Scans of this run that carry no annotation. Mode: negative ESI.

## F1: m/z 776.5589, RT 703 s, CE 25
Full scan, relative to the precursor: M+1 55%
78.958 (0.034), 180.916 (0.020), 241.219 (0.032), 253.218 (0.159), 255.234 (0.296), 269.250 (0.062), 281.249 (0.118), 282.252 (0.176), 283.257 (0.134), 284.261 (0.067), 285.261 (0.115), 286.272 (0.024), 287.276 (0.032), 303.234 (0.169), 329.250 (1.000), 331.266 (0.121), 357.281 (0.100), 446.303 (0.033), 462.304 (0.022), 464.316 (0.139), 478.309 (0.020), 511.356 (0.025), 716.554 (0.130), 776.566 (0.282)

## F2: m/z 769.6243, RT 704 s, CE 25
78.958 (0.151), 140.012 (0.059), 168.043 (0.335), 196.038 (0.037), 281.249 (0.034), 283.265 (0.363), 284.269 (0.274), 305.250 (1.000), 306.253 (0.833), 480.313 (0.048), 481.314 (0.066), 769.633 (0.771)

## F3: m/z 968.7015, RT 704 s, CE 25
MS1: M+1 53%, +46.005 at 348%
84.087 (0.051), 85.029 (0.069), 87.008 (0.092), 89.024 (1.000), 95.013 (0.062), 101.024 (0.842), 112.985 (0.594), 113.024 (0.496), 119.034 (0.398), 131.035 (0.115), 143.035 (0.310), 161.046 (0.286), 179.057 (0.442), 180.973 (0.067), 255.031 (0.049), 365.349 (0.064), 390.382 (0.055), 644.599 (0.378), 788.650 (0.120), 806.658 (0.163), 968.707 (0.716)

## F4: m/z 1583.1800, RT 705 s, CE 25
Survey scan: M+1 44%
78.958 (0.059), 81.519 (0.058), 84.267 (0.056), 86.605 (0.058), 97.964 (0.063), 113.229 (0.053), 132.029 (0.063), 140.012 (0.093), 161.939 (0.056), 164.351 (0.059), 279.234 (0.110), 281.249 (0.247), 283.266 (0.678), 284.269 (0.147), 305.250 (1.000), 306.255 (0.323), 331.265 (0.667), 332.269 (0.247), 617.595 (0.073), 726.547 (0.155), 727.556 (0.107), 768.557 (0.204), 769.560 (0.266), 794.569 (0.240), 795.570 (0.290), 1335.067 (0.080), 1545.622 (0.073)

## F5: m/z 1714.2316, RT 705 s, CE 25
112.985 (1.000), 165.611 (0.049), 241.029 (0.052), 242.485 (0.065), 274.483 (0.047), 281.250 (0.090), 559.306 (0.046), 585.712 (0.053), 647.799 (0.053), 704.936 (0.050), 840.183 (0.049), 1657.560 (0.075)

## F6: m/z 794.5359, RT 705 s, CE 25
140.011 (0.040), 196.038 (0.031), 279.234 (0.042), 281.249 (0.035), 283.265 (0.385), 287.276 (0.029), 305.250 (0.082), 309.281 (0.032), 331.266 (1.000), 480.313 (0.054), 726.548 (0.027)

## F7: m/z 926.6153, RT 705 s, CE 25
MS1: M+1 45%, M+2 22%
112.985 (1.000), 213.788 (0.051)

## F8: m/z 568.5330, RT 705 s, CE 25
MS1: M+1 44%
99.480 (1.000), 154.381 (0.899), 177.843 (0.893), 362.652 (0.919)

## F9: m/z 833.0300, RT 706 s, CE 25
168.043 (0.032), 255.233 (0.031), 281.250 (1.000), 282.253 (0.100), 283.265 (0.310), 284.269 (0.031), 309.281 (0.027), 508.341 (0.036), 772.590 (0.235), 773.592 (0.096)

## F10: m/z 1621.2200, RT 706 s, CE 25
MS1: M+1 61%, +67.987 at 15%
168.043 (0.025), 255.233 (0.041), 281.250 (1.000), 282.253 (0.264), 283.265 (0.326), 284.268 (0.075), 309.282 (0.026), 508.343 (0.056), 509.347 (0.025), 772.590 (0.542), 773.593 (0.501), 833.620 (0.026)

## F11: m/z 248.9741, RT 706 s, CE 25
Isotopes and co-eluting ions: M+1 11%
86.067 (0.006), 112.985 (0.010), 248.974 (1.000)

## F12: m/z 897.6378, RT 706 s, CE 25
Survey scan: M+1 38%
75.587 (0.034), 99.614 (0.032), 112.985 (1.000), 444.334 (0.046), 769.629 (0.102)

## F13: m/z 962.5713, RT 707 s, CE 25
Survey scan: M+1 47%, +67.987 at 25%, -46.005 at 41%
118.966 (0.042), 143.814 (0.030), 146.961 (0.290), 174.956 (1.000), 189.979 (0.036), 461.200 (0.036), 779.575 (0.036)

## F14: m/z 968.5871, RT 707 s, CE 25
87.008 (0.077), 89.024 (0.798), 101.024 (0.652), 112.985 (1.000), 113.016 (0.053), 113.024 (0.358), 119.035 (0.284), 131.034 (0.064), 143.034 (0.169), 161.045 (0.191), 162.095 (0.063), 179.056 (0.328), 180.847 (0.065), 180.974 (0.109), 589.101 (0.061), 644.604 (0.295), 788.643 (0.089), 806.654 (0.115)

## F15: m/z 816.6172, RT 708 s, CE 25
78.958 (0.381), 96.969 (0.058), 152.996 (0.768), 253.219 (0.106), 255.235 (0.083), 256.912 (0.030), 267.234 (0.027), 279.234 (0.468), 281.249 (1.000), 283.265 (0.470), 284.167 (0.028), 307.266 (0.418), 309.280 (0.174), 311.297 (0.721), 311.335 (0.052), 337.313 (0.061), 339.329 (0.256), 357.280 (0.056), 374.033 (0.030), 389.213 (0.050), 391.228 (0.031), 417.245 (0.109), 419.258 (0.279), 436.345 (0.028), 437.269 (0.114), 445.275 (0.070), 447.290 (0.484), 465.300 (0.158), 475.320 (0.162), 492.349 (0.052), 493.334 (0.045), 494.361 (0.030), 729.546 (0.916), 736.608 (0.032), 755.165 (0.027), 756.595 (0.587)

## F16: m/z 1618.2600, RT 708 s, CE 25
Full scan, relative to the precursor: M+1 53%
78.958 (0.077), 112.515 (0.046), 163.453 (0.041), 168.043 (0.186), 180.421 (0.050), 212.901 (0.048), 214.246 (0.036), 281.250 (0.428), 282.253 (0.046), 283.266 (0.064), 309.284 (0.046), 442.722 (0.045), 743.727 (0.044), 744.598 (0.064), 769.625 (0.928), 770.630 (1.000), 772.586 (0.063), 773.593 (0.062), 796.657 (0.056), 797.649 (0.052), 798.609 (0.053), 1360.982 (0.046)

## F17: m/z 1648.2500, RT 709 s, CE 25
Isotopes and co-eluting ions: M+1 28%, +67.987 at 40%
149.627 (0.077), 182.351 (0.091), 250.021 (0.078), 281.250 (1.000), 282.253 (0.430), 283.264 (0.331), 300.057 (0.093), 301.949 (0.261), 305.250 (0.271), 306.251 (0.111), 309.281 (0.165), 310.284 (0.116), 398.401 (0.078), 426.384 (0.078), 664.181 (0.101), 768.562 (0.104), 769.556 (0.192), 772.588 (0.201), 773.594 (0.324), 774.590 (0.117), 798.600 (0.204), 799.608 (0.283), 800.620 (0.191), 800.791 (0.096), 1582.602 (0.107)

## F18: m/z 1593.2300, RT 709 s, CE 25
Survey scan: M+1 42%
81.049 (0.115), 100.831 (0.123), 109.708 (0.118), 163.315 (0.120), 243.940 (0.124), 255.234 (0.194), 281.250 (1.000), 282.253 (0.306), 283.264 (0.260), 366.514 (0.105), 525.001 (0.150), 772.588 (0.359), 869.148 (0.160), 1506.600 (0.131)

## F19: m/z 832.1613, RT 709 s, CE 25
168.043 (0.023), 255.234 (0.082), 281.250 (1.000), 283.265 (0.310), 309.281 (0.067), 508.343 (0.050), 772.589 (0.375)

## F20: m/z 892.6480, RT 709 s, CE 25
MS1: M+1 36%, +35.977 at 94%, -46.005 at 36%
78.958 (0.242), 118.987 (0.216), 152.996 (0.486), 280.226 (0.218), 301.949 (0.721), 309.922 (0.226), 329.248 (0.239), 339.329 (0.324), 355.268 (0.392), 359.295 (1.000), 373.298 (0.236), 460.969 (0.221), 595.448 (0.216), 632.016 (0.197), 737.523 (0.190), 779.776 (0.234), 805.596 (0.257), 832.629 (0.927)

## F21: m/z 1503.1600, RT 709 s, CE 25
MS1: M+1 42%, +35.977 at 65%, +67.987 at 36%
78.065 (0.075), 82.494 (0.076), 88.586 (0.068), 93.212 (0.077), 94.455 (0.067), 168.800 (0.084), 217.848 (0.077), 269.249 (0.131), 281.250 (1.000), 282.252 (0.411), 301.981 (0.075), 305.248 (0.082), 714.546 (0.301), 715.553 (0.243)

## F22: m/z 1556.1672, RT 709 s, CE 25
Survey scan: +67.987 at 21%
140.011 (0.026), 200.396 (0.022), 216.620 (0.024), 281.249 (0.101), 283.266 (0.353), 301.897 (0.032), 305.250 (1.000), 306.255 (0.055), 336.638 (0.023), 424.462 (0.025), 480.314 (0.054), 575.604 (0.025), 768.556 (0.382), 769.569 (0.029)

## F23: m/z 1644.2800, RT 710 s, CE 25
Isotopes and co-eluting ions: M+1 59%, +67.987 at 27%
78.767 (0.056), 78.958 (0.100), 101.037 (0.052), 112.600 (0.057), 116.640 (0.072), 168.043 (0.318), 281.252 (0.256), 283.264 (0.077), 361.265 (0.065), 534.361 (0.069), 769.628 (0.548), 770.631 (0.455), 772.596 (0.098), 773.591 (0.091), 795.640 (0.919), 796.647 (1.000), 955.672 (0.062)

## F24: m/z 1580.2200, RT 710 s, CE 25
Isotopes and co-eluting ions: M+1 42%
78.958 (0.053), 84.236 (0.056), 94.980 (0.058), 101.154 (0.065), 103.612 (0.055), 105.094 (0.058), 112.297 (0.079), 120.099 (0.062), 281.251 (0.143), 283.264 (0.379), 284.268 (0.078), 305.250 (1.000), 306.255 (0.205), 321.369 (0.071), 336.287 (0.066), 357.278 (0.092), 768.564 (0.332), 769.561 (0.300), 971.456 (0.069), 990.217 (0.070), 1131.883 (0.078), 1225.111 (0.075)

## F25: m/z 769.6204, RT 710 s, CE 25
78.958 (0.153), 140.012 (0.065), 168.043 (0.381), 196.038 (0.038), 283.265 (0.378), 284.269 (0.281), 305.250 (1.000), 306.253 (0.905), 480.310 (0.044), 481.313 (0.061)

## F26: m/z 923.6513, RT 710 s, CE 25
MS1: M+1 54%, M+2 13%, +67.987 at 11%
112.985 (1.000), 795.642 (0.104)

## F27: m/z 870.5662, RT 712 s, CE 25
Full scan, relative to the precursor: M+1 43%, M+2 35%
78.916 (0.047), 78.958 (0.050), 112.985 (0.047), 281.249 (0.076), 305.250 (0.117), 311.275 (0.151), 319.266 (0.087), 327.235 (0.163), 355.266 (1.000), 359.296 (0.054), 360.302 (0.096), 361.300 (0.052), 363.329 (0.100), 446.307 (0.066), 464.319 (0.218), 802.578 (0.436), 810.627 (0.143), 870.560 (0.060)

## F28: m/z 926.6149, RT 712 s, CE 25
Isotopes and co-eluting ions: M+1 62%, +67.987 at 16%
112.985 (1.000), 281.250 (0.021)

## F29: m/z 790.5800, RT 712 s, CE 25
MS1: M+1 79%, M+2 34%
140.011 (0.028), 253.218 (0.081), 255.234 (0.473), 267.234 (0.037), 269.249 (0.029), 281.250 (0.558), 282.254 (0.024), 283.268 (0.022), 285.260 (0.036), 327.234 (0.048), 329.250 (0.432), 343.267 (0.020), 357.281 (1.000), 432.292 (0.033), 450.300 (0.115), 466.332 (0.023), 478.336 (0.054), 492.348 (0.029), 730.578 (0.424), 790.578 (0.305)

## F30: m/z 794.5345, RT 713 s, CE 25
110.120 (0.029), 140.011 (0.076), 196.038 (0.049), 277.222 (0.034), 279.234 (0.435), 281.249 (0.570), 283.266 (0.320), 303.235 (0.274), 305.250 (0.523), 305.287 (0.027), 307.266 (1.000), 309.281 (0.163), 311.297 (0.079), 321.282 (0.116), 331.266 (0.818), 418.276 (0.036), 436.287 (0.091), 462.305 (0.062), 464.319 (0.034), 480.314 (0.057), 726.548 (0.535), 744.586 (0.047)

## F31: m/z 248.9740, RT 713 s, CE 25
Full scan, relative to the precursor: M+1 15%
112.985 (0.062), 248.974 (1.000)

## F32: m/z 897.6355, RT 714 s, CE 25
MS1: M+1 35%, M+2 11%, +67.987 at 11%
112.985 (1.000), 133.038 (0.043), 301.951 (0.060), 330.813 (0.044), 455.125 (0.047), 769.638 (0.081)

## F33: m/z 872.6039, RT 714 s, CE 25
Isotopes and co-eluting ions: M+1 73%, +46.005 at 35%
103.981 (0.040), 112.985 (1.000), 312.801 (0.045), 355.269 (0.047), 356.270 (0.069), 375.768 (0.044), 572.266 (0.049), 764.852 (0.047)

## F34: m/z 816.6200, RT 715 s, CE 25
78.958 (0.252), 96.969 (0.042), 107.966 (0.031), 152.996 (0.682), 188.215 (0.035), 197.189 (0.032), 253.218 (0.189), 255.233 (0.051), 267.233 (0.052), 279.234 (0.644), 281.250 (1.000), 283.265 (0.406), 295.264 (0.057), 307.265 (0.221), 309.282 (0.221), 311.297 (0.471), 339.328 (0.396), 357.281 (0.202), 389.215 (0.051), 417.244 (0.056), 419.259 (0.235), 437.271 (0.098), 445.277 (0.054), 447.291 (0.276), 465.302 (0.118), 475.323 (0.178), 492.349 (0.059), 493.331 (0.079), 494.365 (0.042), 572.783 (0.037), 729.547 (0.808), 756.594 (0.602), 765.787 (0.042)

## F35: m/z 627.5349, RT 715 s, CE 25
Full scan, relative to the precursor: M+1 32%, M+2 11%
93.442 (0.722), 99.097 (0.702), 215.249 (0.834), 433.457 (1.000)

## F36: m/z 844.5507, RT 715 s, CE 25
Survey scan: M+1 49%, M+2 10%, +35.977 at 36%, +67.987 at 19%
78.958 (0.077), 112.985 (0.029), 133.101 (0.026), 140.012 (0.038), 152.996 (0.079), 168.044 (0.035), 231.214 (0.035), 281.249 (0.327), 285.260 (0.244), 293.251 (0.032), 295.266 (0.093), 301.219 (0.097), 305.251 (0.080), 306.253 (0.102), 307.260 (0.043), 327.235 (0.093), 329.250 (1.000), 333.282 (0.048), 334.287 (0.040), 337.313 (0.123), 338.318 (0.063), 446.307 (0.073), 464.315 (0.196), 491.312 (0.033), 534.252 (0.029), 757.571 (0.095), 776.563 (0.416), 784.614 (0.244)

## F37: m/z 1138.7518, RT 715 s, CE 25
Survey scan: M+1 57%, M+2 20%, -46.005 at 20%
77.961 (0.227), 89.023 (0.540), 101.023 (0.323), 110.106 (0.192), 113.024 (0.346), 119.034 (0.307), 143.035 (0.448), 161.045 (0.679), 179.056 (0.884), 221.069 (0.398), 439.756 (0.269), 741.795 (0.258), 913.342 (0.265), 1092.747 (1.000)

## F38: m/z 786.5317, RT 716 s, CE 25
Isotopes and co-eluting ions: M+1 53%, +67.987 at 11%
78.958 (0.031), 104.872 (0.025), 140.011 (0.025), 168.042 (0.034), 174.986 (0.024), 224.071 (0.032), 255.234 (1.000), 269.250 (0.790), 279.234 (0.035), 281.250 (0.611), 283.265 (0.322), 297.281 (0.239), 301.903 (0.044), 309.281 (0.365), 480.312 (0.035), 522.362 (0.033), 718.543 (0.327)

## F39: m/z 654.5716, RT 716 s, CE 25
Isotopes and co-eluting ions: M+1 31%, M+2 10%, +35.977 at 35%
89.024 (1.000), 270.098 (0.039), 315.925 (0.041), 512.670 (0.051)

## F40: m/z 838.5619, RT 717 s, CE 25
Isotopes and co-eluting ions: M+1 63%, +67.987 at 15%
140.011 (0.032), 196.039 (0.026), 200.144 (0.021), 248.085 (0.022), 281.250 (1.000), 303.234 (0.043), 309.281 (0.693), 309.321 (0.036), 326.213 (0.022), 770.575 (0.403), 838.560 (0.078)

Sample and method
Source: Homo sapiens
Mass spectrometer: ABI Sciex 6600 TripleTOF
Sample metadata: strain: PLC/PRF/5 (PLC) hepatocellular carcinoma cell line; genotype: wild type; material: Cultured cells; chromatography: HILIC; ACQUITY UPLC BEH Amide (100 x 2.1mm,1.7um)
Study: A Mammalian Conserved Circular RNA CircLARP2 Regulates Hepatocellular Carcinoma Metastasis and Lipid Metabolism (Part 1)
